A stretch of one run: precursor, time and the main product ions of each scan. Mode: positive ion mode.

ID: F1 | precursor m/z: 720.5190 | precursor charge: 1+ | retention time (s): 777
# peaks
Mz 332.786 Int 15
Mz 476.507 Int 30
Mz 478.285 Int 34
Mz 494.208 Int 41
Mz 523.962 Int 13
Mz 545.836 Int 26
Mz 585.789 Int 13
Mz 598.960 Int 59
Mz 621.302 Int 19
Mz 636.161 Int 20
Mz 650.083 Int 19
Mz 659.999 Int 29
Mz 674.006 Int 73
Mz 677.955 Int 42
Mz 684.143 Int 21
Mz 700.009 Int 43
Mz 702.240 Int 100
Mz 703.155 Int 68

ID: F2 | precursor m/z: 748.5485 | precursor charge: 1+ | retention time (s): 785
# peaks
Mz 284.913 Int 10
Mz 330.862 Int 6
Mz 411.185 Int 16
Mz 417.032 Int 12
Mz 504.042 Int 7
Mz 568.884 Int 12
Mz 589.954 Int 12
Mz 607.373 Int 11
Mz 617.626 Int 9
Mz 619.709 Int 8
Mz 627.088 Int 11
Mz 630.291 Int 8
Mz 680.163 Int 15
Mz 712.078 Int 15
Mz 716.118 Int 8
Mz 730.005 Int 100
Mz 730.541 Int 70
Mz 731.114 Int 10

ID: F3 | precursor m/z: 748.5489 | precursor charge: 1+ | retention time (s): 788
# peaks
Mz 355.076 Int 10
Mz 360.696 Int 9
Mz 362.114 Int 7
Mz 410.958 Int 6
Mz 430.866 Int 34
Mz 524.990 Int 12
Mz 525.526 Int 6
Mz 547.200 Int 6
Mz 556.461 Int 10
Mz 649.246 Int 11
Mz 661.039 Int 6
Mz 677.216 Int 6
Mz 685.285 Int 8
Mz 701.443 Int 6
Mz 713.216 Int 8
Mz 725.940 Int 6
Mz 730.177 Int 100
Mz 730.831 Int 17

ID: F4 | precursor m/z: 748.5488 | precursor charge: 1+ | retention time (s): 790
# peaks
Mz 432.883 Int 23
Mz 565.917 Int 9
Mz 567.746 Int 8
Mz 573.475 Int 9
Mz 607.507 Int 19
Mz 619.201 Int 7
Mz 648.208 Int 5
Mz 651.871 Int 6
Mz 656.166 Int 11
Mz 674.615 Int 5
Mz 697.697 Int 9
Mz 702.223 Int 5
Mz 715.787 Int 7
Mz 725.329 Int 10
Mz 729.636 Int 12
Mz 730.340 Int 100
Mz 730.960 Int 7
Mz 740.051 Int 6

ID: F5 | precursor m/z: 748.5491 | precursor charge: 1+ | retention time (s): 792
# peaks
Mz 355.881 Int 8
Mz 414.874 Int 8
Mz 429.967 Int 13
Mz 430.933 Int 17
Mz 431.758 Int 10
Mz 506.139 Int 8
Mz 524.274 Int 18
Mz 563.116 Int 8
Mz 568.032 Int 9
Mz 622.374 Int 9
Mz 685.072 Int 13
Mz 707.073 Int 14
Mz 710.094 Int 21
Mz 714.436 Int 15
Mz 720.455 Int 9
Mz 730.074 Int 100
Mz 730.657 Int 32
Mz 732.869 Int 8

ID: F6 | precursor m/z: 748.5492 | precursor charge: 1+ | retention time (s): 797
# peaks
Mz 357.048 Int 6
Mz 416.920 Int 7
Mz 431.206 Int 9
Mz 436.114 Int 4
Mz 491.745 Int 11
Mz 524.195 Int 4
Mz 571.210 Int 5
Mz 589.948 Int 5
Mz 606.702 Int 6
Mz 700.620 Int 6
Mz 702.025 Int 11
Mz 712.235 Int 5
Mz 714.336 Int 5
Mz 718.337 Int 7
Mz 727.967 Int 7
Mz 729.660 Int 16
Mz 730.299 Int 100
Mz 730.950 Int 21

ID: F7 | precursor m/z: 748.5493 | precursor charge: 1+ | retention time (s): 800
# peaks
Mz 268.985 Int 20
Mz 431.094 Int 26
Mz 433.007 Int 8
Mz 476.276 Int 9
Mz 562.460 Int 10
Mz 568.084 Int 10
Mz 607.371 Int 9
Mz 614.249 Int 16
Mz 686.281 Int 8
Mz 689.965 Int 6
Mz 699.047 Int 18
Mz 704.800 Int 6
Mz 711.073 Int 25
Mz 711.752 Int 13
Mz 714.045 Int 7
Mz 728.369 Int 8
Mz 729.951 Int 100
Mz 730.520 Int 77

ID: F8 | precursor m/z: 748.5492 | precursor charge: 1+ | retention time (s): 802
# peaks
Mz 251.129 Int 7
Mz 411.168 Int 19
Mz 416.846 Int 10
Mz 494.541 Int 5
Mz 522.472 Int 6
Mz 590.035 Int 9
Mz 606.194 Int 6
Mz 613.204 Int 6
Mz 640.876 Int 6
Mz 649.426 Int 19
Mz 688.865 Int 6
Mz 701.717 Int 27
Mz 713.111 Int 8
Mz 724.845 Int 12
Mz 727.462 Int 9
Mz 729.976 Int 100
Mz 730.618 Int 7
Mz 731.756 Int 16

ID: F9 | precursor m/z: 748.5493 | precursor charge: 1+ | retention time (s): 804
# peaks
Mz 350.264 Int 12
Mz 356.777 Int 10
Mz 410.947 Int 13
Mz 445.291 Int 12
Mz 480.333 Int 19
Mz 524.582 Int 8
Mz 546.887 Int 7
Mz 562.215 Int 6
Mz 567.979 Int 6
Mz 607.366 Int 6
Mz 640.272 Int 5
Mz 663.052 Int 5
Mz 674.584 Int 8
Mz 691.954 Int 5
Mz 701.927 Int 42
Mz 710.255 Int 8
Mz 729.591 Int 29
Mz 730.340 Int 100

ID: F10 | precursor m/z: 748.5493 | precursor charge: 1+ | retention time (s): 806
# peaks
Mz 295.135 Int 9
Mz 430.791 Int 19
Mz 432.880 Int 17
Mz 448.774 Int 8
Mz 536.281 Int 7
Mz 568.270 Int 33
Mz 589.297 Int 8
Mz 607.041 Int 11
Mz 641.947 Int 8
Mz 652.288 Int 8
Mz 685.186 Int 10
Mz 688.108 Int 8
Mz 690.778 Int 8
Mz 704.246 Int 8
Mz 707.084 Int 19
Mz 714.532 Int 8
Mz 729.729 Int 8
Mz 730.368 Int 100

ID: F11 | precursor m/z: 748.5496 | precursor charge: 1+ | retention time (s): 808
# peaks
Mz 339.302 Int 8
Mz 411.120 Int 8
Mz 430.884 Int 38
Mz 450.213 Int 9
Mz 578.429 Int 16
Mz 596.806 Int 7
Mz 607.340 Int 25
Mz 621.873 Int 9
Mz 629.205 Int 8
Mz 685.075 Int 15
Mz 686.043 Int 8
Mz 694.693 Int 8
Mz 702.446 Int 7
Mz 712.802 Int 8
Mz 716.799 Int 8
Mz 729.748 Int 56
Mz 730.312 Int 100
Mz 733.465 Int 10

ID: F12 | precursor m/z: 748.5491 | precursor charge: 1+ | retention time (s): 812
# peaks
Mz 352.971 Int 5
Mz 415.873 Int 4
Mz 524.247 Int 5
Mz 576.244 Int 5
Mz 582.163 Int 6
Mz 615.164 Int 8
Mz 633.275 Int 4
Mz 649.242 Int 12
Mz 656.087 Int 5
Mz 689.107 Int 4
Mz 689.904 Int 15
Mz 699.835 Int 7
Mz 701.752 Int 8
Mz 702.283 Int 14
Mz 708.290 Int 5
Mz 728.301 Int 5
Mz 730.170 Int 100
Mz 730.778 Int 21

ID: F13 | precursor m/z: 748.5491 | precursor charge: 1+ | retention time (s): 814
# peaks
Mz 285.887 Int 4
Mz 339.203 Int 4
Mz 363.435 Int 12
Mz 374.088 Int 7
Mz 430.766 Int 17
Mz 431.735 Int 10
Mz 432.794 Int 4
Mz 448.282 Int 6
Mz 546.166 Int 8
Mz 602.836 Int 6
Mz 607.426 Int 8
Mz 633.707 Int 3
Mz 649.086 Int 18
Mz 695.167 Int 9
Mz 701.919 Int 10
Mz 719.615 Int 4
Mz 730.071 Int 100
Mz 730.875 Int 4

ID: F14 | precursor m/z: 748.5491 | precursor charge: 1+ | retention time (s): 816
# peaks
Mz 405.171 Int 8
Mz 429.931 Int 10
Mz 430.792 Int 7
Mz 490.705 Int 4
Mz 494.084 Int 6
Mz 556.311 Int 12
Mz 568.151 Int 10
Mz 606.460 Int 4
Mz 620.155 Int 11
Mz 649.097 Int 11
Mz 703.696 Int 6
Mz 712.608 Int 16
Mz 714.513 Int 17
Mz 720.275 Int 5
Mz 729.505 Int 6
Mz 730.144 Int 100
Mz 730.969 Int 23
Mz 743.086 Int 10

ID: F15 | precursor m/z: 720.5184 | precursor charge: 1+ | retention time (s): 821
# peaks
Mz 504.490 Int 24
Mz 545.441 Int 19
Mz 561.280 Int 17
Mz 561.803 Int 44
Mz 568.121 Int 29
Mz 578.878 Int 36
Mz 579.417 Int 22
Mz 584.053 Int 44
Mz 584.948 Int 21
Mz 598.908 Int 100
Mz 603.133 Int 59
Mz 626.781 Int 22
Mz 673.904 Int 30
Mz 688.025 Int 18
Mz 701.205 Int 17
Mz 701.878 Int 74
Mz 702.479 Int 70
Mz 703.368 Int 22

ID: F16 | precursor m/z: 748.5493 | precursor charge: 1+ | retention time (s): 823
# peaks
Mz 377.451 Int 3
Mz 417.791 Int 5
Mz 430.701 Int 6
Mz 495.168 Int 6
Mz 562.046 Int 5
Mz 626.796 Int 4
Mz 630.883 Int 4
Mz 649.147 Int 12
Mz 658.919 Int 5
Mz 663.281 Int 5
Mz 685.050 Int 6
Mz 696.527 Int 3
Mz 702.505 Int 5
Mz 711.958 Int 3
Mz 714.466 Int 3
Mz 730.096 Int 100
Mz 730.710 Int 36
Mz 731.563 Int 8

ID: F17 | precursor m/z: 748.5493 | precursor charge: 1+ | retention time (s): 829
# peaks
Mz 313.364 Int 3
Mz 345.985 Int 6
Mz 401.049 Int 3
Mz 466.551 Int 3
Mz 478.314 Int 6
Mz 492.761 Int 4
Mz 520.218 Int 3
Mz 568.367 Int 4
Mz 580.199 Int 4
Mz 582.550 Int 4
Mz 587.956 Int 3
Mz 607.267 Int 8
Mz 649.187 Int 12
Mz 696.335 Int 3
Mz 702.099 Int 16
Mz 714.508 Int 6
Mz 730.136 Int 100
Mz 730.842 Int 7

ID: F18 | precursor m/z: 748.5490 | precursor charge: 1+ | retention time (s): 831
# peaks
Mz 431.009 Int 4
Mz 445.211 Int 8
Mz 477.878 Int 3
Mz 482.280 Int 2
Mz 490.204 Int 4
Mz 496.283 Int 3
Mz 564.781 Int 3
Mz 570.560 Int 5
Mz 607.081 Int 3
Mz 625.721 Int 3
Mz 657.197 Int 3
Mz 689.144 Int 8
Mz 702.337 Int 5
Mz 712.352 Int 11
Mz 714.299 Int 3
Mz 716.533 Int 4
Mz 730.096 Int 100
Mz 730.733 Int 17

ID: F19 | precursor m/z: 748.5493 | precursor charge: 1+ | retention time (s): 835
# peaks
Mz 433.116 Int 6
Mz 464.306 Int 5
Mz 519.831 Int 14
Mz 547.288 Int 6
Mz 564.885 Int 6
Mz 585.407 Int 8
Mz 589.338 Int 10
Mz 601.705 Int 6
Mz 628.333 Int 8
Mz 641.613 Int 5
Mz 649.210 Int 22
Mz 701.025 Int 7
Mz 705.612 Int 5
Mz 712.096 Int 8
Mz 712.748 Int 7
Mz 730.007 Int 100
Mz 730.530 Int 55
Mz 731.035 Int 6

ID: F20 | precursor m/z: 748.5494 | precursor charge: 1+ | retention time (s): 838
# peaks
Mz 272.955 Int 5
Mz 276.917 Int 5
Mz 406.488 Int 7
Mz 430.401 Int 4
Mz 433.033 Int 6
Mz 446.776 Int 5
Mz 491.976 Int 5
Mz 572.252 Int 5
Mz 620.281 Int 4
Mz 649.076 Int 14
Mz 686.950 Int 7
Mz 698.533 Int 4
Mz 701.816 Int 4
Mz 702.339 Int 5
Mz 710.074 Int 8
Mz 728.619 Int 6
Mz 729.819 Int 31
Mz 730.450 Int 100

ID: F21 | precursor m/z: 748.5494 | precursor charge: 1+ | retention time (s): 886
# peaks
Mz 355.903 Int 6
Mz 476.115 Int 16
Mz 494.153 Int 5
Mz 504.128 Int 27
Mz 522.121 Int 9
Mz 547.103 Int 3
Mz 567.027 Int 4
Mz 568.249 Int 4
Mz 584.626 Int 3
Mz 590.706 Int 4
Mz 606.583 Int 7
Mz 649.249 Int 13
Mz 671.440 Int 4
Mz 689.033 Int 4
Mz 712.511 Int 7
Mz 729.544 Int 3
Mz 730.074 Int 100
Mz 730.622 Int 56

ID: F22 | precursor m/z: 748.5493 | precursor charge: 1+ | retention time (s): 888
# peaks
Mz 476.072 Int 20
Mz 494.323 Int 11
Mz 496.425 Int 3
Mz 504.280 Int 10
Mz 521.903 Int 6
Mz 522.445 Int 4
Mz 589.213 Int 2
Mz 649.132 Int 4
Mz 689.418 Int 6
Mz 699.462 Int 3
Mz 701.489 Int 3
Mz 709.203 Int 2
Mz 730.144 Int 100
Mz 730.734 Int 9

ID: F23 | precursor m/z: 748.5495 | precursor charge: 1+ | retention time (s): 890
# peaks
Mz 415.172 Int 2
Mz 417.129 Int 2
Mz 476.222 Int 8
Mz 492.758 Int 4
Mz 494.218 Int 17
Mz 504.183 Int 13
Mz 522.147 Int 8
Mz 607.142 Int 3
Mz 640.618 Int 2
Mz 649.155 Int 8
Mz 688.206 Int 7
Mz 701.953 Int 3
Mz 715.026 Int 3
Mz 730.164 Int 100
Mz 730.772 Int 7
Mz 731.478 Int 4

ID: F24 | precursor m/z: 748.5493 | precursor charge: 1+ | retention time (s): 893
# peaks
Mz 347.950 Int 2
Mz 476.224 Int 16
Mz 492.949 Int 2
Mz 494.129 Int 9
Mz 504.172 Int 18
Mz 522.204 Int 13
Mz 534.279 Int 3
Mz 563.112 Int 2
Mz 590.451 Int 2
Mz 607.198 Int 3
Mz 616.232 Int 2
Mz 702.361 Int 6
Mz 729.511 Int 2
Mz 730.215 Int 100

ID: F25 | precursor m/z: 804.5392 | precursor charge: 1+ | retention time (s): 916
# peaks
Mz 441.255 Int 5
Mz 460.793 Int 4
Mz 548.894 Int 7
Mz 601.201 Int 22
Mz 617.302 Int 4
Mz 618.690 Int 22
Mz 619.358 Int 100
Mz 656.490 Int 7
Mz 663.300 Int 14
Mz 669.569 Int 5
Mz 681.428 Int 6
Mz 692.109 Int 5
Mz 706.285 Int 4
Mz 744.296 Int 5
Mz 746.122 Int 6
Mz 757.757 Int 6
Mz 762.869 Int 4
Mz 786.107 Int 55

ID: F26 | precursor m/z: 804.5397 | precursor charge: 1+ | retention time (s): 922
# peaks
Mz 337.097 Int 6
Mz 354.825 Int 7
Mz 488.928 Int 7
Mz 601.290 Int 34
Mz 618.515 Int 5
Mz 619.383 Int 100
Mz 645.235 Int 6
Mz 659.338 Int 5
Mz 663.292 Int 31
Mz 743.673 Int 15
Mz 744.396 Int 6
Mz 746.451 Int 5
Mz 758.392 Int 5
Mz 761.419 Int 6
Mz 768.290 Int 6
Mz 781.952 Int 4
Mz 786.123 Int 62
Mz 786.709 Int 11

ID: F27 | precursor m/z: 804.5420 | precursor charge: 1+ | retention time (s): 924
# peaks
Mz 296.783 Int 3
Mz 337.035 Int 4
Mz 338.963 Int 10
Mz 354.907 Int 6
Mz 457.042 Int 4
Mz 506.287 Int 4
Mz 548.776 Int 13
Mz 601.358 Int 29
Mz 619.085 Int 100
Mz 619.622 Int 18
Mz 663.452 Int 10
Mz 671.612 Int 3
Mz 696.708 Int 4
Mz 744.398 Int 6
Mz 757.947 Int 4
Mz 769.555 Int 3
Mz 770.879 Int 6
Mz 786.217 Int 65

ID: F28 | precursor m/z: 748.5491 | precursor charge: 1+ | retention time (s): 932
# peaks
Mz 476.198 Int 21
Mz 478.129 Int 9
Mz 494.183 Int 30
Mz 496.144 Int 6
Mz 504.143 Int 9
Mz 522.055 Int 18
Mz 649.146 Int 7
Mz 689.318 Int 6
Mz 706.247 Int 2
Mz 714.214 Int 3
Mz 728.132 Int 3
Mz 730.134 Int 100

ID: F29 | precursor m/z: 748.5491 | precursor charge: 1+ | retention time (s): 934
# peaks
Mz 430.989 Int 3
Mz 476.278 Int 21
Mz 478.304 Int 16
Mz 494.137 Int 20
Mz 504.232 Int 14
Mz 522.148 Int 11
Mz 534.045 Int 2
Mz 607.511 Int 4
Mz 635.874 Int 3
Mz 649.335 Int 4
Mz 689.186 Int 7
Mz 729.499 Int 7
Mz 730.188 Int 100

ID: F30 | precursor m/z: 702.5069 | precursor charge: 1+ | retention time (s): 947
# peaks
Mz 282.053 Int 18
Mz 297.095 Int 26
Mz 335.288 Int 16
Mz 371.021 Int 28
Mz 377.244 Int 26
Mz 430.890 Int 34
Mz 466.525 Int 39
Mz 476.089 Int 57
Mz 502.962 Int 32
Mz 546.194 Int 14
Mz 560.192 Int 15
Mz 581.970 Int 38
Mz 621.081 Int 24
Mz 642.946 Int 57
Mz 652.832 Int 33
Mz 655.790 Int 53
Mz 684.015 Int 100
Mz 684.974 Int 61

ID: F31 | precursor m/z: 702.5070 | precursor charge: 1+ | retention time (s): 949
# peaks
Mz 311.006 Int 49
Mz 357.200 Int 59
Mz 431.200 Int 27
Mz 448.203 Int 100
Mz 476.094 Int 62
Mz 494.062 Int 38
Mz 503.613 Int 38
Mz 519.493 Int 37
Mz 561.127 Int 59
Mz 603.875 Int 27
Mz 641.622 Int 82
Mz 643.188 Int 62
Mz 652.841 Int 65
Mz 666.900 Int 37
Mz 673.288 Int 26
Mz 682.272 Int 46
Mz 684.175 Int 44
Mz 685.337 Int 35

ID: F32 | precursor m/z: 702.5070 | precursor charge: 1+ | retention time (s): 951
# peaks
Mz 448.315 Int 21
Mz 456.780 Int 13
Mz 466.329 Int 13
Mz 487.301 Int 11
Mz 494.320 Int 20
Mz 548.197 Int 12
Mz 561.310 Int 44
Mz 568.220 Int 11
Mz 574.102 Int 28
Mz 578.257 Int 20
Mz 602.668 Int 12
Mz 615.376 Int 18
Mz 643.340 Int 16
Mz 656.111 Int 44
Mz 658.122 Int 12
Mz 683.553 Int 100
Mz 684.421 Int 38
Mz 689.524 Int 11

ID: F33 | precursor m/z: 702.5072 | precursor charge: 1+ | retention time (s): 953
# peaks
Mz 370.749 Int 18
Mz 391.819 Int 25
Mz 448.317 Int 32
Mz 466.342 Int 18
Mz 476.163 Int 46
Mz 494.300 Int 29
Mz 519.213 Int 16
Mz 561.508 Int 16
Mz 584.453 Int 29
Mz 614.566 Int 20
Mz 643.454 Int 24
Mz 649.457 Int 22
Mz 655.896 Int 23
Mz 658.392 Int 26
Mz 666.541 Int 42
Mz 683.428 Int 32
Mz 684.365 Int 100
Mz 684.943 Int 24

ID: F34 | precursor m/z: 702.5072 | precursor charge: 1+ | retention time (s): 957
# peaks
Mz 290.756 Int 16
Mz 318.957 Int 21
Mz 419.277 Int 18
Mz 466.051 Int 70
Mz 466.722 Int 16
Mz 476.402 Int 35
Mz 494.031 Int 17
Mz 561.184 Int 58
Mz 573.105 Int 34
Mz 583.883 Int 25
Mz 586.071 Int 31
Mz 642.630 Int 35
Mz 655.795 Int 32
Mz 666.546 Int 40
Mz 683.407 Int 95
Mz 684.749 Int 100
Mz 690.234 Int 56
Mz 693.702 Int 17

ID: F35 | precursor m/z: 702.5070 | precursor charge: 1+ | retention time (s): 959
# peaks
Mz 207.849 Int 42
Mz 428.789 Int 41
Mz 444.747 Int 24
Mz 447.935 Int 43
Mz 466.405 Int 52
Mz 476.336 Int 77
Mz 494.190 Int 22
Mz 548.526 Int 19
Mz 555.537 Int 18
Mz 571.214 Int 18
Mz 572.956 Int 18
Mz 615.429 Int 28
Mz 643.328 Int 77
Mz 659.199 Int 24
Mz 666.079 Int 46
Mz 683.497 Int 54
Mz 684.087 Int 54
Mz 684.621 Int 100

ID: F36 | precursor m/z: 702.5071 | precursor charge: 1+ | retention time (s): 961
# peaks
Mz 470.453 Int 17
Mz 476.360 Int 47
Mz 494.410 Int 24
Mz 502.491 Int 29
Mz 545.443 Int 24
Mz 549.025 Int 17
Mz 561.368 Int 28
Mz 571.359 Int 21
Mz 573.342 Int 17
Mz 583.878 Int 39
Mz 603.155 Int 20
Mz 627.129 Int 21
Mz 637.917 Int 27
Mz 642.111 Int 15
Mz 643.254 Int 19
Mz 656.020 Int 34
Mz 683.633 Int 100
Mz 685.174 Int 32

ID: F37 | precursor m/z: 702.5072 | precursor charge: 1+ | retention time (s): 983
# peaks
Mz 340.327 Int 22
Mz 353.194 Int 18
Mz 428.672 Int 92
Mz 448.195 Int 82
Mz 450.307 Int 38
Mz 466.155 Int 62
Mz 476.329 Int 47
Mz 484.870 Int 19
Mz 494.358 Int 33
Mz 532.171 Int 24
Mz 584.063 Int 20
Mz 598.996 Int 19
Mz 642.878 Int 63
Mz 646.115 Int 21
Mz 652.885 Int 17
Mz 656.060 Int 39
Mz 683.975 Int 100
Mz 684.866 Int 57

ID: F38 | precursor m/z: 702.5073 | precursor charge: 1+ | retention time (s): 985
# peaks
Mz 302.121 Int 30
Mz 401.031 Int 40
Mz 448.334 Int 64
Mz 465.714 Int 20
Mz 466.299 Int 28
Mz 476.182 Int 55
Mz 492.038 Int 43
Mz 494.260 Int 86
Mz 519.393 Int 23
Mz 561.327 Int 36
Mz 571.733 Int 36
Mz 585.105 Int 37
Mz 642.913 Int 31
Mz 665.708 Int 32
Mz 672.943 Int 21
Mz 683.535 Int 100
Mz 684.267 Int 45
Mz 684.834 Int 28

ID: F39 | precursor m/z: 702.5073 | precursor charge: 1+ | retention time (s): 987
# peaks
Mz 296.361 Int 22
Mz 354.953 Int 20
Mz 369.284 Int 17
Mz 428.906 Int 47
Mz 448.133 Int 84
Mz 450.118 Int 44
Mz 476.343 Int 95
Mz 494.173 Int 90
Mz 560.816 Int 43
Mz 603.050 Int 23
Mz 638.042 Int 30
Mz 643.223 Int 94
Mz 655.854 Int 19
Mz 658.467 Int 19
Mz 670.539 Int 23
Mz 683.378 Int 38
Mz 684.260 Int 100
Mz 684.958 Int 33

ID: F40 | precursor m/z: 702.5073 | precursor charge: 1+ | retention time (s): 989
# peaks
Mz 266.876 Int 13
Mz 296.783 Int 14
Mz 340.703 Int 11
Mz 420.277 Int 13
Mz 448.086 Int 100
Mz 450.290 Int 43
Mz 466.208 Int 41
Mz 474.232 Int 19
Mz 476.241 Int 37
Mz 494.246 Int 73
Mz 519.382 Int 38
Mz 638.210 Int 15
Mz 642.946 Int 27
Mz 655.946 Int 15
Mz 658.638 Int 26
Mz 666.447 Int 17
Mz 683.333 Int 40
Mz 684.407 Int 74

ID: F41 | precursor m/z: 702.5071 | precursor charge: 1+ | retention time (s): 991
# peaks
Mz 296.088 Int 34
Mz 372.048 Int 18
Mz 447.228 Int 18
Mz 448.327 Int 95
Mz 450.223 Int 45
Mz 462.845 Int 30
Mz 466.135 Int 23
Mz 474.170 Int 34
Mz 476.333 Int 78
Mz 494.317 Int 39
Mz 519.202 Int 18
Mz 545.128 Int 17
Mz 573.558 Int 41
Mz 602.989 Int 21
Mz 643.140 Int 100
Mz 658.661 Int 28
Mz 683.738 Int 46
Mz 685.216 Int 32

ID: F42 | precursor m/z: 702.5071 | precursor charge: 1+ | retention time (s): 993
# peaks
Mz 222.844 Int 24
Mz 341.125 Int 15
Mz 448.062 Int 52
Mz 450.145 Int 23
Mz 468.126 Int 22
Mz 476.293 Int 68
Mz 492.144 Int 26
Mz 519.315 Int 21
Mz 582.242 Int 21
Mz 609.406 Int 16
Mz 631.259 Int 22
Mz 633.922 Int 25
Mz 642.994 Int 56
Mz 655.967 Int 24
Mz 667.245 Int 19
Mz 683.542 Int 42
Mz 684.487 Int 100
Mz 685.214 Int 38

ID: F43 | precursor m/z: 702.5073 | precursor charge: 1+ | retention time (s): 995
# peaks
Mz 364.166 Int 25
Mz 375.236 Int 39
Mz 382.040 Int 28
Mz 447.983 Int 80
Mz 474.134 Int 84
Mz 476.189 Int 35
Mz 494.341 Int 51
Mz 511.624 Int 28
Mz 550.960 Int 26
Mz 571.369 Int 29
Mz 614.033 Int 25
Mz 643.439 Int 43
Mz 656.110 Int 40
Mz 659.279 Int 56
Mz 665.945 Int 51
Mz 683.478 Int 100
Mz 684.395 Int 58
Mz 685.136 Int 37

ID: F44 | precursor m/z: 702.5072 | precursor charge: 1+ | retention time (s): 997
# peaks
Mz 448.070 Int 54
Mz 457.910 Int 17
Mz 466.153 Int 32
Mz 468.255 Int 19
Mz 476.214 Int 55
Mz 494.120 Int 29
Mz 519.332 Int 81
Mz 570.357 Int 20
Mz 602.632 Int 24
Mz 621.174 Int 18
Mz 638.842 Int 37
Mz 643.292 Int 40
Mz 655.933 Int 29
Mz 659.276 Int 37
Mz 683.593 Int 100
Mz 684.492 Int 67
Mz 685.316 Int 47
Mz 690.494 Int 27

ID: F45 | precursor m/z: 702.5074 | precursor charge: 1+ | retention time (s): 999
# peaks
Mz 355.131 Int 18
Mz 383.329 Int 25
Mz 428.684 Int 49
Mz 430.722 Int 17
Mz 448.215 Int 57
Mz 466.315 Int 24
Mz 476.190 Int 29
Mz 494.299 Int 70
Mz 519.244 Int 30
Mz 554.126 Int 19
Mz 561.185 Int 44
Mz 561.920 Int 31
Mz 605.198 Int 19
Mz 643.148 Int 45
Mz 643.699 Int 19
Mz 659.407 Int 25
Mz 683.478 Int 56
Mz 684.440 Int 100

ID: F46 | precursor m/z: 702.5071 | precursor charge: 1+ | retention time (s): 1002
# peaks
Mz 283.080 Int 8
Mz 444.707 Int 16
Mz 448.267 Int 33
Mz 450.231 Int 16
Mz 476.448 Int 20
Mz 493.955 Int 34
Mz 509.942 Int 9
Mz 561.331 Int 18
Mz 571.285 Int 9
Mz 583.875 Int 21
Mz 602.964 Int 9
Mz 643.253 Int 100
Mz 655.789 Int 9
Mz 658.785 Int 11
Mz 666.634 Int 15
Mz 683.593 Int 18
Mz 684.517 Int 77
Mz 685.654 Int 12

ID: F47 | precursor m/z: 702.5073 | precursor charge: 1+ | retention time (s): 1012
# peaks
Mz 255.004 Int 11
Mz 339.203 Int 21
Mz 448.241 Int 17
Mz 450.221 Int 17
Mz 468.121 Int 20
Mz 474.224 Int 13
Mz 476.273 Int 31
Mz 519.287 Int 40
Mz 560.654 Int 11
Mz 573.000 Int 15
Mz 643.077 Int 100
Mz 656.152 Int 18
Mz 658.617 Int 21
Mz 666.115 Int 11
Mz 666.773 Int 27
Mz 683.153 Int 17
Mz 684.460 Int 59
Mz 684.979 Int 10

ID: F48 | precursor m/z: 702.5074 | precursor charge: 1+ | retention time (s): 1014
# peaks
Mz 364.013 Int 12
Mz 405.791 Int 13
Mz 466.169 Int 16
Mz 474.010 Int 25
Mz 476.314 Int 21
Mz 492.168 Int 19
Mz 519.277 Int 16
Mz 522.086 Int 9
Mz 525.166 Int 10
Mz 570.873 Int 8
Mz 572.660 Int 13
Mz 610.249 Int 9
Mz 641.119 Int 10
Mz 643.059 Int 100
Mz 659.094 Int 16
Mz 683.586 Int 48
Mz 684.252 Int 24
Mz 684.756 Int 52

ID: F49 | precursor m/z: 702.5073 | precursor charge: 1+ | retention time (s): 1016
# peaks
Mz 364.010 Int 24
Mz 444.060 Int 13
Mz 447.927 Int 27
Mz 450.175 Int 41
Mz 476.329 Int 15
Mz 503.171 Int 17
Mz 519.136 Int 41
Mz 545.210 Int 10
Mz 561.145 Int 16
Mz 568.960 Int 27
Mz 588.706 Int 10
Mz 608.071 Int 13
Mz 621.272 Int 16
Mz 643.212 Int 89
Mz 683.011 Int 23
Mz 683.594 Int 53
Mz 684.310 Int 100
Mz 685.247 Int 21

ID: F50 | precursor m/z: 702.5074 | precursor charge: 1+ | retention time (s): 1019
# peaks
Mz 448.258 Int 45
Mz 450.442 Int 50
Mz 468.150 Int 30
Mz 476.255 Int 22
Mz 492.220 Int 17
Mz 507.669 Int 15
Mz 519.115 Int 26
Mz 561.174 Int 16
Mz 566.708 Int 25
Mz 584.212 Int 15
Mz 614.922 Int 20
Mz 643.068 Int 53
Mz 655.342 Int 18
Mz 657.159 Int 26
Mz 665.956 Int 14
Mz 683.367 Int 64
Mz 684.343 Int 100
Mz 691.508 Int 15

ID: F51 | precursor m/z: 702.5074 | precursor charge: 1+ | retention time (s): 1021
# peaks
Mz 364.167 Int 21
Mz 438.262 Int 17
Mz 444.544 Int 9
Mz 446.224 Int 11
Mz 450.393 Int 19
Mz 466.229 Int 15
Mz 468.477 Int 20
Mz 476.149 Int 38
Mz 492.214 Int 37
Mz 494.214 Int 11
Mz 573.480 Int 16
Mz 613.112 Int 10
Mz 643.180 Int 68
Mz 665.581 Int 12
Mz 679.165 Int 10
Mz 683.481 Int 100
Mz 684.410 Int 96
Mz 685.249 Int 11

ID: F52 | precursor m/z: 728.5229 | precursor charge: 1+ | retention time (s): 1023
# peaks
Mz 361.293 Int 59
Mz 474.331 Int 78
Mz 475.153 Int 38
Mz 487.784 Int 25
Mz 492.139 Int 35
Mz 494.245 Int 90
Mz 545.113 Int 56
Mz 586.799 Int 42
Mz 587.345 Int 100
Mz 598.919 Int 27
Mz 599.449 Int 49
Mz 599.952 Int 25
Mz 658.334 Int 33
Mz 669.312 Int 92
Mz 682.146 Int 31
Mz 709.500 Int 22
Mz 710.300 Int 70
Mz 711.290 Int 21

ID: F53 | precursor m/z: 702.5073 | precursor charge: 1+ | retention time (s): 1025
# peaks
Mz 222.839 Int 9
Mz 261.958 Int 7
Mz 450.320 Int 9
Mz 468.215 Int 7
Mz 474.305 Int 13
Mz 476.165 Int 7
Mz 488.678 Int 7
Mz 492.159 Int 14
Mz 560.776 Int 9
Mz 561.288 Int 14
Mz 602.368 Int 8
Mz 603.188 Int 15
Mz 641.498 Int 12
Mz 642.945 Int 26
Mz 643.461 Int 38
Mz 683.516 Int 100
Mz 684.318 Int 82
Mz 684.982 Int 28

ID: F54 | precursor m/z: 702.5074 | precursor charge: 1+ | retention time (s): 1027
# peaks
Mz 370.949 Int 3
Mz 429.142 Int 6
Mz 438.529 Int 4
Mz 450.350 Int 9
Mz 468.175 Int 15
Mz 476.157 Int 6
Mz 492.028 Int 24
Mz 501.360 Int 3
Mz 519.422 Int 3
Mz 603.307 Int 6
Mz 639.044 Int 5
Mz 643.234 Int 30
Mz 656.128 Int 10
Mz 666.345 Int 7
Mz 683.465 Int 100
Mz 684.540 Int 59
Mz 685.325 Int 6
Mz 693.004 Int 5

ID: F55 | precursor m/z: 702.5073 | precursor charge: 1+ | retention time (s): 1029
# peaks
Mz 334.159 Int 4
Mz 337.155 Int 4
Mz 357.953 Int 5
Mz 450.280 Int 17
Mz 468.165 Int 13
Mz 473.651 Int 4
Mz 474.240 Int 20
Mz 492.376 Int 8
Mz 494.162 Int 5
Mz 519.225 Int 6
Mz 567.128 Int 8
Mz 642.992 Int 13
Mz 643.703 Int 4
Mz 659.572 Int 6
Mz 664.786 Int 5
Mz 683.530 Int 100
Mz 684.357 Int 37
Mz 685.654 Int 7

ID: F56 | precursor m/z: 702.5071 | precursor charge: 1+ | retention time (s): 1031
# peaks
Mz 275.205 Int 3
Mz 354.844 Int 4
Mz 446.205 Int 5
Mz 448.398 Int 4
Mz 450.285 Int 9
Mz 474.388 Int 10
Mz 495.001 Int 4
Mz 520.289 Int 5
Mz 553.539 Int 4
Mz 560.974 Int 7
Mz 567.198 Int 3
Mz 643.259 Int 25
Mz 655.787 Int 5
Mz 656.512 Int 7
Mz 658.211 Int 4
Mz 682.717 Int 3
Mz 683.443 Int 100
Mz 684.451 Int 80

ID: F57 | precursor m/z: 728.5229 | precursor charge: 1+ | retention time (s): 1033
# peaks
Mz 358.032 Int 9
Mz 361.241 Int 33
Mz 464.051 Int 10
Mz 474.022 Int 13
Mz 476.064 Int 45
Mz 492.119 Int 34
Mz 494.276 Int 16
Mz 545.142 Int 38
Mz 562.129 Int 12
Mz 587.268 Int 100
Mz 598.631 Int 9
Mz 604.341 Int 20
Mz 641.202 Int 25
Mz 669.206 Int 52
Mz 685.154 Int 13
Mz 699.394 Int 11
Mz 709.446 Int 17
Mz 710.427 Int 25

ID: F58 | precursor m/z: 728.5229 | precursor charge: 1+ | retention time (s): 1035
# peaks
Mz 361.418 Int 12
Mz 454.162 Int 7
Mz 474.145 Int 18
Mz 476.130 Int 12
Mz 492.018 Int 14
Mz 494.551 Int 7
Mz 521.449 Int 6
Mz 545.077 Int 14
Mz 562.174 Int 7
Mz 568.057 Int 12
Mz 586.547 Int 6
Mz 587.297 Int 100
Mz 598.741 Int 8
Mz 641.059 Int 7
Mz 669.394 Int 10
Mz 682.198 Int 13
Mz 709.593 Int 6
Mz 710.285 Int 12

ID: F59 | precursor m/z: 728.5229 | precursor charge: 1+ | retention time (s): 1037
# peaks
Mz 275.996 Int 15
Mz 361.236 Int 17
Mz 367.367 Int 20
Mz 406.158 Int 14
Mz 448.168 Int 8
Mz 474.079 Int 45
Mz 476.164 Int 28
Mz 492.182 Int 26
Mz 494.214 Int 38
Mz 500.324 Int 10
Mz 545.471 Int 14
Mz 571.621 Int 8
Mz 587.215 Int 100
Mz 599.373 Int 23
Mz 603.262 Int 12
Mz 669.293 Int 21
Mz 683.367 Int 10
Mz 710.871 Int 14

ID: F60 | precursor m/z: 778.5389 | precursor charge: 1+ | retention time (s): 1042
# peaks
Mz 450.222 Int 28
Mz 476.260 Int 36
Mz 494.008 Int 35
Mz 504.085 Int 40
Mz 505.230 Int 92
Mz 522.177 Int 43
Mz 523.132 Int 72
Mz 524.144 Int 73
Mz 568.288 Int 45
Mz 593.256 Int 66
Mz 637.299 Int 84
Mz 673.118 Int 15
Mz 678.665 Int 31
Mz 679.336 Int 41
Mz 719.256 Int 30
Mz 732.167 Int 30
Mz 759.286 Int 73
Mz 760.234 Int 100

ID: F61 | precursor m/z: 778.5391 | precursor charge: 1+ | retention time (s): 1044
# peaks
Mz 450.289 Int 57
Mz 476.203 Int 47
Mz 504.181 Int 46
Mz 505.263 Int 85
Mz 506.217 Int 35
Mz 522.100 Int 74
Mz 522.699 Int 41
Mz 523.271 Int 62
Mz 524.213 Int 78
Mz 550.314 Int 37
Mz 568.235 Int 42
Mz 593.278 Int 42
Mz 637.112 Int 100
Mz 673.323 Int 28
Mz 678.972 Int 95
Mz 718.899 Int 28
Mz 759.322 Int 59
Mz 760.147 Int 76

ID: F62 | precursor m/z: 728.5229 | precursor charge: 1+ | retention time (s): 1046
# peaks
Mz 355.795 Int 6
Mz 361.353 Int 35
Mz 393.334 Int 6
Mz 450.165 Int 14
Mz 474.149 Int 31
Mz 476.256 Int 44
Mz 490.262 Int 11
Mz 492.146 Int 12
Mz 494.165 Int 15
Mz 524.554 Int 7
Mz 562.301 Int 11
Mz 587.149 Int 100
Mz 598.332 Int 9
Mz 669.150 Int 20
Mz 682.250 Int 8
Mz 710.253 Int 17
Mz 710.994 Int 11
Mz 712.081 Int 8

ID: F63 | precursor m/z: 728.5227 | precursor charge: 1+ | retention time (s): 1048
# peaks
Mz 361.416 Int 11
Mz 424.208 Int 6
Mz 459.503 Int 10
Mz 474.157 Int 43
Mz 475.928 Int 43
Mz 476.445 Int 10
Mz 492.286 Int 27
Mz 494.246 Int 27
Mz 504.417 Int 8
Mz 518.199 Int 8
Mz 545.335 Int 12
Mz 562.068 Int 11
Mz 587.343 Int 100
Mz 598.696 Int 19
Mz 599.625 Int 16
Mz 669.177 Int 36
Mz 705.204 Int 6
Mz 710.501 Int 27

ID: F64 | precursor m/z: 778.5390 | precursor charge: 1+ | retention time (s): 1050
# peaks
Mz 450.002 Int 31
Mz 476.212 Int 29
Mz 494.064 Int 20
Mz 504.216 Int 16
Mz 505.146 Int 29
Mz 522.130 Int 37
Mz 523.023 Int 35
Mz 523.750 Int 28
Mz 550.017 Int 26
Mz 568.098 Int 35
Mz 593.227 Int 19
Mz 637.100 Int 100
Mz 673.257 Int 19
Mz 679.286 Int 47
Mz 718.216 Int 28
Mz 718.786 Int 16
Mz 759.952 Int 54
Mz 760.530 Int 26

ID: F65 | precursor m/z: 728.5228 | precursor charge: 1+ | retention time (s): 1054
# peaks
Mz 361.447 Int 16
Mz 468.143 Int 15
Mz 474.376 Int 27
Mz 475.654 Int 20
Mz 476.371 Int 16
Mz 486.992 Int 13
Mz 492.131 Int 25
Mz 493.931 Int 27
Mz 561.719 Int 20
Mz 587.132 Int 100
Mz 587.656 Int 32
Mz 598.474 Int 17
Mz 599.737 Int 15
Mz 601.331 Int 10
Mz 636.537 Int 11
Mz 669.120 Int 51
Mz 682.132 Int 19
Mz 709.849 Int 14

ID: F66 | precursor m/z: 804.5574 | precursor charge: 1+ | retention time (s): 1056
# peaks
Mz 341.147 Int 4
Mz 355.103 Int 3
Mz 476.267 Int 19
Mz 502.268 Int 3
Mz 550.125 Int 7
Mz 568.213 Int 19
Mz 601.262 Int 6
Mz 608.074 Int 3
Mz 619.228 Int 100
Mz 663.142 Int 9
Mz 699.135 Int 11
Mz 717.178 Int 5
Mz 744.796 Int 5
Mz 745.404 Int 4
Mz 761.519 Int 4
Mz 770.717 Int 4
Mz 785.259 Int 7
Mz 786.328 Int 42

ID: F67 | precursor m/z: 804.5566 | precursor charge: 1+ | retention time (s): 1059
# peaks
Mz 476.236 Int 39
Mz 488.775 Int 5
Mz 504.336 Int 6
Mz 548.775 Int 11
Mz 550.206 Int 15
Mz 568.115 Int 28
Mz 601.417 Int 6
Mz 619.216 Int 100
Mz 663.354 Int 30
Mz 699.123 Int 9
Mz 717.249 Int 6
Mz 745.278 Int 10
Mz 757.948 Int 7
Mz 761.040 Int 21
Mz 761.569 Int 7
Mz 770.706 Int 7
Mz 785.383 Int 18
Mz 786.334 Int 80

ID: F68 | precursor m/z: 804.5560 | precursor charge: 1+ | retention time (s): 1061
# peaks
Mz 476.195 Int 26
Mz 488.885 Int 10
Mz 548.812 Int 6
Mz 550.416 Int 6
Mz 568.142 Int 24
Mz 579.076 Int 6
Mz 601.484 Int 9
Mz 618.251 Int 7
Mz 618.789 Int 15
Mz 619.375 Int 100
Mz 663.167 Int 15
Mz 698.990 Int 10
Mz 745.304 Int 13
Mz 758.044 Int 8
Mz 761.150 Int 9
Mz 785.299 Int 15
Mz 786.245 Int 51
Mz 787.077 Int 6

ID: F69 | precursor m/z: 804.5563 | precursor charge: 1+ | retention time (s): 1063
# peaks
Mz 476.106 Int 32
Mz 488.905 Int 5
Mz 494.118 Int 11
Mz 522.066 Int 6
Mz 550.119 Int 19
Mz 568.030 Int 23
Mz 568.543 Int 7
Mz 619.224 Int 100
Mz 662.871 Int 4
Mz 663.507 Int 14
Mz 699.309 Int 4
Mz 717.412 Int 4
Mz 745.411 Int 4
Mz 758.321 Int 6
Mz 761.257 Int 7
Mz 770.046 Int 5
Mz 785.431 Int 18
Mz 786.282 Int 41

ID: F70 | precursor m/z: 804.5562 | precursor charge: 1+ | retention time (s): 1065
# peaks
Mz 341.325 Int 4
Mz 476.157 Int 36
Mz 494.264 Int 5
Mz 504.195 Int 9
Mz 523.378 Int 5
Mz 550.282 Int 21
Mz 568.077 Int 29
Mz 601.244 Int 6
Mz 619.188 Int 100
Mz 663.382 Int 6
Mz 699.171 Int 7
Mz 745.377 Int 6
Mz 761.183 Int 6
Mz 768.560 Int 5
Mz 770.525 Int 7
Mz 785.151 Int 22
Mz 785.708 Int 13
Mz 786.401 Int 55

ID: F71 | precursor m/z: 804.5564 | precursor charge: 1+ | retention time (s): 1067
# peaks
Mz 400.825 Int 3
Mz 476.187 Int 31
Mz 488.877 Int 5
Mz 494.220 Int 6
Mz 522.228 Int 4
Mz 524.425 Int 4
Mz 548.758 Int 3
Mz 550.281 Int 23
Mz 568.201 Int 25
Mz 619.197 Int 100
Mz 621.470 Int 7
Mz 663.291 Int 22
Mz 699.344 Int 7
Mz 701.248 Int 3
Mz 717.308 Int 5
Mz 785.219 Int 15
Mz 786.195 Int 50
Mz 786.789 Int 6

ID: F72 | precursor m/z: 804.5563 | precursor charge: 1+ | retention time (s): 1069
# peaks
Mz 341.210 Int 6
Mz 354.829 Int 5
Mz 476.209 Int 28
Mz 524.203 Int 5
Mz 548.815 Int 4
Mz 550.107 Int 18
Mz 568.093 Int 33
Mz 619.253 Int 100
Mz 621.383 Int 5
Mz 663.347 Int 11
Mz 717.112 Int 4
Mz 744.306 Int 5
Mz 745.356 Int 5
Mz 761.131 Int 8
Mz 770.803 Int 5
Mz 785.211 Int 14
Mz 785.974 Int 24
Mz 786.515 Int 39

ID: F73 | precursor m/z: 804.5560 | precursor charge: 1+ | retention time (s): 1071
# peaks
Mz 341.282 Int 10
Mz 476.177 Int 26
Mz 494.264 Int 9
Mz 504.185 Int 5
Mz 524.366 Int 5
Mz 550.328 Int 24
Mz 568.120 Int 20
Mz 601.267 Int 5
Mz 618.478 Int 6
Mz 619.230 Int 100
Mz 661.957 Int 6
Mz 663.347 Int 20
Mz 717.103 Int 7
Mz 758.233 Int 5
Mz 761.298 Int 5
Mz 785.185 Int 10
Mz 785.769 Int 24
Mz 786.298 Int 65

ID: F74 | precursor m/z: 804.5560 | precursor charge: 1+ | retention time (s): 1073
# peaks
Mz 476.157 Int 21
Mz 488.676 Int 5
Mz 494.171 Int 8
Mz 548.868 Int 6
Mz 550.221 Int 22
Mz 568.278 Int 30
Mz 618.433 Int 5
Mz 619.260 Int 100
Mz 645.285 Int 5
Mz 663.263 Int 13
Mz 699.391 Int 6
Mz 705.279 Int 3
Mz 744.233 Int 5
Mz 745.370 Int 6
Mz 758.299 Int 4
Mz 770.341 Int 8
Mz 785.311 Int 12
Mz 786.222 Int 66

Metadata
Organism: Homo sapiens
Preparation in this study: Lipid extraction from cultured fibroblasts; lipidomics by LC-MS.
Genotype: PEX3 knockdown
Material: fibroblast cells
Treatment: human cytomegalovirus infection
Dataset: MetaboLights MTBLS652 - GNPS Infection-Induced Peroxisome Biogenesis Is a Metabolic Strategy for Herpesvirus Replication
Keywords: GNPS Metabolomics MetaboLights
